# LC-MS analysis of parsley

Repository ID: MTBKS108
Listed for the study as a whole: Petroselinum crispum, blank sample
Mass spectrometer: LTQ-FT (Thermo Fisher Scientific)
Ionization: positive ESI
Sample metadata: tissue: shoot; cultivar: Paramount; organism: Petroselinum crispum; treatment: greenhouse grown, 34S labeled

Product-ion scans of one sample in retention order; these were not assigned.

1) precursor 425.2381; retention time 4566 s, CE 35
• 407.2264 → 1.00
• 367.3426 → 0.68
• 207.1481 → 0.29
• 325.1155 → 0.26
• 365.3777 → 0.24
• 337.2956 → 0.21
• 253.2044 → 0.19
• 241.1026 → 0.18
• 276.9518 → 0.16
• 341.3802 → 0.16

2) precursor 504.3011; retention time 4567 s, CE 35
• 469.8635 → 1.00
• 252.1364 → 0.18
• 469.0240 → 0.18
• 251.1466 → 0.13
• 427.9413 → 0.10
• 207.0100 → 0.10
• 339.6732 → 0.09
• 208.0877 → 0.08
• 426.9865 → 0.05
• 296.0574 → 0.04

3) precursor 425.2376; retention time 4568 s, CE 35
• 407.3183 → 1.00
• 406.3044 → 0.29
• 351.2419 → 0.15
• 367.1848 → 0.11
• 389.3385 → 0.11
• 290.3089 → 0.09
• 381.2199 → 0.09
• 336.2447 → 0.08
• 163.1225 → 0.08
• 279.3395 → 0.08

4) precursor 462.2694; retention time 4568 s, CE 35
• 427.0138 → 1.00
• 426.2056 → 0.31
• 208.9698 → 0.14
• 385.0042 → 0.07
• 296.9054 → 0.05
• 384.1293 → 0.05
• 206.9462 → 0.03
• 253.0952 → 0.03
• 352.8187 → 0.03
• 424.8844 → 0.03

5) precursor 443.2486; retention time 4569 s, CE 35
• 368.9565 → 1.00
• 425.1407 → 0.76
• 255.1342 → 0.61
• 313.2442 → 0.50
• 413.4142 → 0.49
• 397.7159 → 0.47
• 383.2975 → 0.41
• 329.2559 → 0.32
• 180.9039 → 0.26
• 397.0540 → 0.26

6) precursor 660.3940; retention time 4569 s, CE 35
• 607.3159 → 1.00
• 463.3151 → 0.92
• 445.4181 → 0.21
• 625.0837 → 0.04
• 642.4786 → 0.02

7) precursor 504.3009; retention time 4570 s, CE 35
• 469.8076 → 1.00
• 252.0250 → 0.22
• 250.9881 → 0.14
• 468.9240 → 0.11
• 207.1422 → 0.11
• 427.9419 → 0.07
• 208.1370 → 0.07
• 351.9558 → 0.07
• 338.8989 → 0.06
• 339.8870 → 0.05

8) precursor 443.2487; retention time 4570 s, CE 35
• 425.1226 → 1.00
• 355.3450 → 0.51
• 423.9807 → 0.47
• 263.1518 → 0.44
• 383.3439 → 0.41
• 321.1469 → 0.37
• 376.1664 → 0.34
• 259.1477 → 0.34
• 279.0715 → 0.34
• 223.1335 → 0.34

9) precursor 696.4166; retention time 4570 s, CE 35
• 678.1899 → 1.00
• 340.0034 → 0.61
• 661.3802 → 0.47
• 499.3757 → 0.35
• 309.7598 → 0.34
• 355.2596 → 0.27
• 534.1730 → 0.25
• 612.4047 → 0.22
• 600.6140 → 0.15
• 638.4218 → 0.14

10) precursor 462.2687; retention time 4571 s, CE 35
• 427.0299 → 1.00
• 426.1673 → 0.24
• 209.0602 → 0.11
• 296.7901 → 0.06
• 384.8200 → 0.06
• 208.0136 → 0.04
• 352.9754 → 0.04
• 207.1187 → 0.03
• 253.0703 → 0.03
• 355.1391 → 0.02

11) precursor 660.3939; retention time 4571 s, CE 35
• 607.4030 → 1.00
• 463.2780 → 0.92
• 445.4291 → 0.21
• 625.1180 → 0.03

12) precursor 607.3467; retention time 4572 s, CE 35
• 395.2776 → 1.00
• 589.3027 → 0.71
• 463.3062 → 0.46
• 571.4134 → 0.45
• 339.2920 → 0.43
• 267.1748 → 0.31
• 271.1253 → 0.27
• 269.2236 → 0.21
• 321.2513 → 0.19
• 377.2548 → 0.19

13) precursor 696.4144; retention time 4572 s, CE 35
• 678.2489 → 1.00
• 499.2189 → 0.83
• 267.1546 → 0.36
• 340.0775 → 0.33
• 679.2932 → 0.30
• 623.8677 → 0.23
• 355.1063 → 0.23
• 659.6602 → 0.22
• 565.9099 → 0.19
• 661.1849 → 0.18

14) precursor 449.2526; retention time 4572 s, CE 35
• 267.0041 → 1.00
• 249.1575 → 0.95
• 285.0900 → 0.85
• 431.1028 → 0.25
• 313.2517 → 0.20
• 287.0479 → 0.15
• 413.4413 → 0.14
• 311.2549 → 0.06
• 367.3755 → 0.06
• 387.4477 → 0.05

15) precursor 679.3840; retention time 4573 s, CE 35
• 271.2895 → 1.00
• 661.0440 → 0.89
• 534.9594 → 0.41
• 641.2966 → 0.31
• 535.5707 → 0.30
• 453.4106 → 0.25
• 386.3414 → 0.25
• 605.7045 → 0.24
• 563.1104 → 0.21
• 581.5630 → 0.20

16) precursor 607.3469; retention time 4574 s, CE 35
• 395.2148 → 1.00
• 589.3478 → 0.73
• 463.3016 → 0.50
• 571.3502 → 0.48
• 339.2939 → 0.45
• 271.1633 → 0.34
• 267.1233 → 0.31
• 269.2574 → 0.26
• 321.2690 → 0.22
• 377.2968 → 0.19

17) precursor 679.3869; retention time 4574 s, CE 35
• 661.3068 → 1.00
• 385.2430 → 0.57
• 593.2874 → 0.53
• 461.5176 → 0.45
• 433.1716 → 0.45
• 515.1493 → 0.44
• 547.3641 → 0.42
• 390.8691 → 0.36
• 647.6288 → 0.36
• 544.3820 → 0.33

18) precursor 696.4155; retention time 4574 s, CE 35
• 679.1177 → 1.00
• 317.2474 → 0.42
• 565.2604 → 0.36
• 662.7242 → 0.26
• 599.5240 → 0.24
• 549.3860 → 0.23
• 267.1966 → 0.22
• 341.1292 → 0.21
• 537.4670 → 0.21
• 595.0803 → 0.21

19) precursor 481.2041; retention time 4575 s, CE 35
• 462.8400 → 1.00
• 463.5321 → 0.97
• 423.2435 → 0.33
• 393.3790 → 0.32
• 367.3623 → 0.31
• 421.1352 → 0.28
• 472.4550 → 0.24
• 395.4634 → 0.20
• 327.3389 → 0.18
• 435.1982 → 0.18

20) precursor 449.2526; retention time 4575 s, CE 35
• 284.8984 → 1.00
• 267.1271 → 0.90
• 249.1685 → 0.51
• 431.2683 → 0.30
• 147.0265 → 0.16
• 367.3325 → 0.13
• 374.9209 → 0.13
• 413.0879 → 0.12
• 391.1716 → 0.12
• 420.9691 → 0.11

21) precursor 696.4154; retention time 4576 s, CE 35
• 317.2104 → 1.00
• 565.2921 → 0.96
• 679.3768 → 0.91
• 485.1844 → 0.79
• 599.6390 → 0.77
• 411.1576 → 0.67
• 267.2156 → 0.62
• 341.1082 → 0.57
• 271.1901 → 0.55
• 678.3299 → 0.53

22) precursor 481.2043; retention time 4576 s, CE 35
• 463.3375 → 1.00
• 462.4380 → 0.31
• 423.1867 → 0.17
• 439.2978 → 0.14
• 305.2996 → 0.13
• 194.9450 → 0.13
• 393.0435 → 0.12
• 254.9696 → 0.11
• 281.1497 → 0.11
• 389.4101 → 0.11

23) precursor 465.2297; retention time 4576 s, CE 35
• 257.1063 → 1.00
• 375.1995 → 0.18
• 213.2107 → 0.06
• 258.1967 → 0.06
• 333.1825 → 0.04
• 376.2865 → 0.03
• 428.3333 → 0.02
• 447.3799 → 0.02

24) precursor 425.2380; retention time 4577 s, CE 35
• 366.2898 → 1.00
• 408.2727 → 0.89
• 312.1461 → 0.47
• 391.3519 → 0.43
• 251.8529 → 0.35
• 207.0853 → 0.29
• 417.1102 → 0.27
• 208.1236 → 0.27
• 188.0944 → 0.25
• 148.1277 → 0.24

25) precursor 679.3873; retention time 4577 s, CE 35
• 271.1453 → 1.00
• 662.6138 → 0.86
• 420.4423 → 0.81
• 197.1848 → 0.70
• 381.0342 → 0.69
• 565.2177 → 0.69
• 487.3340 → 0.64
• 520.3937 → 0.63
• 599.1438 → 0.62
• 555.9651 → 0.58

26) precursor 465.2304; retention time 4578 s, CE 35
• 257.1329 → 1.00
• 375.2643 → 0.15
• 258.1304 → 0.07
• 213.0574 → 0.06
• 333.2719 → 0.05
• 428.8977 → 0.03
• 447.1146 → 0.02
• 429.7643 → 0.02

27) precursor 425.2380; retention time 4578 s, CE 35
• 408.4113 → 1.00
• 403.9926 → 0.61
• 380.1855 → 0.61
• 385.0518 → 0.61
• 407.4552 → 0.54
• 292.0434 → 0.33
• 125.1095 → 0.31
• 384.4122 → 0.30
• 217.0695 → 0.25
• 368.7101 → 0.19

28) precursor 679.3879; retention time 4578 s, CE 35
• 662.0447 → 1.00
• 601.1203 → 0.52
• 272.3139 → 0.50
• 652.3744 → 0.44
• 462.5306 → 0.44
• 594.1526 → 0.38
• 550.5632 → 0.36
• 663.0682 → 0.36
• 609.6602 → 0.35
• 469.3675 → 0.35

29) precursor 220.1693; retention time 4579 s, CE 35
• 122.9921 → 1.00
• 122.0087 → 0.79
• 105.9599 → 0.23
• 105.0183 → 0.20

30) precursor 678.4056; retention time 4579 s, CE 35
• 607.3773 → 1.00
• 660.4026 → 0.98
• 623.9537 → 0.70
• 506.0650 → 0.33
• 595.9753 → 0.27
• 474.8539 → 0.27
• 490.3984 → 0.26
• 453.0909 → 0.24
• 465.1917 → 0.23
• 297.3508 → 0.23

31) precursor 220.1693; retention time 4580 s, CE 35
• 122.9868 → 1.00
• 121.9787 → 0.79
• 106.0051 → 0.23
• 104.9418 → 0.19

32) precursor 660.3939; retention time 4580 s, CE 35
• 608.3670 → 1.00
• 463.4377 → 0.60
• 464.3555 → 0.57
• 481.3940 → 0.39
• 445.2437 → 0.34
• 337.3278 → 0.25
• 607.4568 → 0.19
• 371.3268 → 0.13
• 499.3920 → 0.11
• 353.3682 → 0.10

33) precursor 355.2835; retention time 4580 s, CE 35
• 337.2696 → 1.00
• 263.2188 → 0.37
• 245.2130 → 0.18
• 319.2906 → 0.07
• 327.2305 → 0.06
• 265.2421 → 0.05
• 295.1656 → 0.05
• 281.1547 → 0.04
• 332.1062 → 0.03
• 267.0046 → 0.03

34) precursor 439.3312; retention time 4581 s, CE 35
• 220.1414 → 1.00
• 421.3053 → 0.42
• 403.2711 → 0.16
• 381.1217 → 0.15
• 379.3495 → 0.13
• 393.0089 → 0.11
• 267.1346 → 0.09
• 253.1195 → 0.08
• 209.2536 → 0.08
• 359.2444 → 0.05

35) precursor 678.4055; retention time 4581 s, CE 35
• 660.4112 → 1.00
• 607.3568 → 0.65
• 444.1414 → 0.60
• 620.3919 → 0.37
• 466.4033 → 0.35
• 461.3009 → 0.34
• 503.2025 → 0.32
• 597.3753 → 0.30
• 324.3854 → 0.28
• 242.1832 → 0.27

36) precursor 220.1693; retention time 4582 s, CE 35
• 121.9081 → 1.00
• 104.9130 → 0.25

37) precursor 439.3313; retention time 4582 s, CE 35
• 220.2665 → 1.00
• 421.3222 → 0.14
• 367.3054 → 0.06
• 276.0279 → 0.04
• 365.2066 → 0.04
• 283.0318 → 0.03
• 309.1903 → 0.03
• 380.2211 → 0.03
• 263.2899 → 0.03
• 323.2945 → 0.03

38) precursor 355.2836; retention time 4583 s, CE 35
• 337.2334 → 1.00
• 263.1732 → 0.32
• 245.2984 → 0.17
• 281.1507 → 0.10
• 314.3445 → 0.06
• 163.0938 → 0.05
• 309.1544 → 0.04
• 326.2943 → 0.04
• 279.2386 → 0.03
• 265.1691 → 0.03

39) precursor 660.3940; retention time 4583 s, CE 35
• 608.2294 → 1.00
• 464.2643 → 0.73
• 463.3173 → 0.53
• 445.3063 → 0.52
• 481.2672 → 0.44
• 337.2623 → 0.30
• 446.4407 → 0.14
• 499.2479 → 0.14
• 643.3886 → 0.09
• 353.2704 → 0.09

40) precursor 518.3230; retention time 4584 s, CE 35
• 500.3303 → 1.00
• 183.9953 → 0.35

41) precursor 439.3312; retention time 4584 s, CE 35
• 395.7107 → 1.00
• 422.3564 → 0.86
• 338.3645 → 0.58
• 394.4704 → 0.47
• 186.1908 → 0.39
• 168.1190 → 0.36
• 421.2691 → 0.36
• 366.0879 → 0.31
• 352.2635 → 0.30
• 294.2317 → 0.29

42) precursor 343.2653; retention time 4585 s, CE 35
• 325.2558 → 1.00
• 314.3581 → 0.05
• 307.3270 → 0.04

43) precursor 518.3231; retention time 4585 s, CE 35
• 500.3556 → 1.00
• 184.0410 → 0.33

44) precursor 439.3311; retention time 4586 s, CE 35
• 221.2370 → 1.00
• 422.0698 → 0.48
• 300.1569 → 0.47
• 224.1280 → 0.47
• 404.3233 → 0.30
• 220.0197 → 0.29
• 408.8928 → 0.28
• 366.2047 → 0.28
• 339.0289 → 0.27
• 366.8717 → 0.26

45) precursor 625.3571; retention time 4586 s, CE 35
• 608.2189 → 1.00
• 518.1616 → 0.29
• 580.2889 → 0.25
• 537.7838 → 0.24
• 536.4793 → 0.22
• 460.1179 → 0.21
• 548.7748 → 0.19
• 572.1918 → 0.19
• 598.4044 → 0.17
• 544.1972 → 0.16

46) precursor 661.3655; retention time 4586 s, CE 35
• 608.3944 → 1.00
• 464.3766 → 0.70
• 463.3259 → 0.63
• 445.3659 → 0.46
• 481.2701 → 0.39
• 607.3251 → 0.29
• 337.3876 → 0.25
• 446.4428 → 0.18
• 389.3032 → 0.13
• 353.1688 → 0.12

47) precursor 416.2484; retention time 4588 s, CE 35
• 381.0826 → 1.00
• 398.0150 → 0.39
• 380.4150 → 0.28
• 399.0453 → 0.15
• 370.3631 → 0.10
• 372.3587 → 0.08
• 332.2292 → 0.08
• 375.3328 → 0.08
• 157.1832 → 0.06
• 310.6692 → 0.04

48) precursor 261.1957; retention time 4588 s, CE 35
• 243.1577 → 1.00
• 233.0518 → 0.32
• 245.9341 → 0.23
• 206.1149 → 0.20
• 219.1573 → 0.18
• 217.2326 → 0.15
• 247.1875 → 0.15
• 225.0498 → 0.14
• 204.0298 → 0.10
• 177.1187 → 0.10

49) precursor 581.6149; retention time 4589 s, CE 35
• 564.3635 → 1.00
• 563.1288 → 0.92
• 287.0879 → 0.72
• 353.2960 → 0.36
• 481.2467 → 0.33
• 393.1713 → 0.28
• 437.4724 → 0.25
• 311.2101 → 0.24
• 449.1495 → 0.24
• 421.3535 → 0.22

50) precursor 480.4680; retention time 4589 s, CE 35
• 462.3100 → 1.00
• 184.0618 → 0.53
• 423.3521 → 0.03
• 308.3246 → 0.03
• 395.3110 → 0.03
• 405.0756 → 0.02
• 359.1188 → 0.02
• 282.1366 → 0.02

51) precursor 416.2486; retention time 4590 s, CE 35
• 381.0498 → 1.00
• 380.3985 → 0.50
• 397.9316 → 0.17
• 366.8463 → 0.12
• 272.7695 → 0.12
• 354.1342 → 0.10
• 388.2462 → 0.06
• 379.0374 → 0.06
• 132.8440 → 0.05
• 332.3614 → 0.05

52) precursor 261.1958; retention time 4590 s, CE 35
• 243.0948 → 1.00
• 215.1465 → 0.34
• 225.0199 → 0.13
• 219.0340 → 0.12
• 191.2055 → 0.11
• 147.0159 → 0.11
• 152.9490 → 0.10
• 197.2308 → 0.08
• 186.9928 → 0.08
• 141.1750 → 0.07

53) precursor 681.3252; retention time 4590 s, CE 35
• 301.1240 → 1.00
• 549.1332 → 0.35
• 469.2125 → 0.33
• 592.5045 → 0.16
• 591.6646 → 0.09
• 663.3303 → 0.06
• 558.4949 → 0.05
• 463.0496 → 0.04
• 657.8753 → 0.04
• 433.0917 → 0.03

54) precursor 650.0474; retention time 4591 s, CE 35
• 631.4465 → 1.00
• 603.4715 → 0.35
• 632.4001 → 0.28
• 396.1866 → 0.25
• 591.3146 → 0.16
• 501.1922 → 0.16
• 516.6004 → 0.14
• 621.0652 → 0.13
• 563.0096 → 0.13
• 272.0986 → 0.13

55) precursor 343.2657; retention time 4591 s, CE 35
• 325.2930 → 1.00
• 324.6756 → 0.10
• 307.3024 → 0.04
• 314.3673 → 0.04

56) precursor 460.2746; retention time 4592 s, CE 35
• 424.9296 → 1.00
• 424.2492 → 0.23
• 207.0157 → 0.19
• 294.7774 → 0.09
• 382.9999 → 0.08
• 251.0161 → 0.05
• 353.0982 → 0.04
• 147.0455 → 0.02

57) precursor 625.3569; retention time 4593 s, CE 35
• 607.3153 → 1.00
• 463.3112 → 0.43
• 608.1992 → 0.38
• 593.4794 → 0.31
• 339.2758 → 0.29
• 269.1407 → 0.28
• 497.1563 → 0.25
• 367.1246 → 0.25
• 321.3856 → 0.23
• 507.3010 → 0.20

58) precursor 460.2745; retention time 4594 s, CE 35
• 424.8920 → 1.00
• 424.2815 → 0.28
• 207.0731 → 0.20
• 382.7418 → 0.14
• 294.7334 → 0.10
• 353.0613 → 0.05
• 250.9962 → 0.04
• 442.3295 → 0.02
• 234.9912 → 0.02

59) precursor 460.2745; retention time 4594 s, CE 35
• 425.9572 → 1.00
• 425.0077 → 0.12
• 208.1454 → 0.10
• 383.7028 → 0.09
• 207.1207 → 0.04
• 295.9111 → 0.04
• 443.1825 → 0.03
• 424.0928 → 0.03
• 271.1093 → 0.03
• 352.2195 → 0.03

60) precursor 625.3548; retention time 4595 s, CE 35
• 607.1365 → 1.00
• 493.2883 → 0.31
• 559.1166 → 0.29
• 610.6470 → 0.28
• 463.4894 → 0.23
• 514.1483 → 0.19
• 595.3980 → 0.19
• 565.3356 → 0.18
• 433.2586 → 0.18
• 287.0177 → 0.17
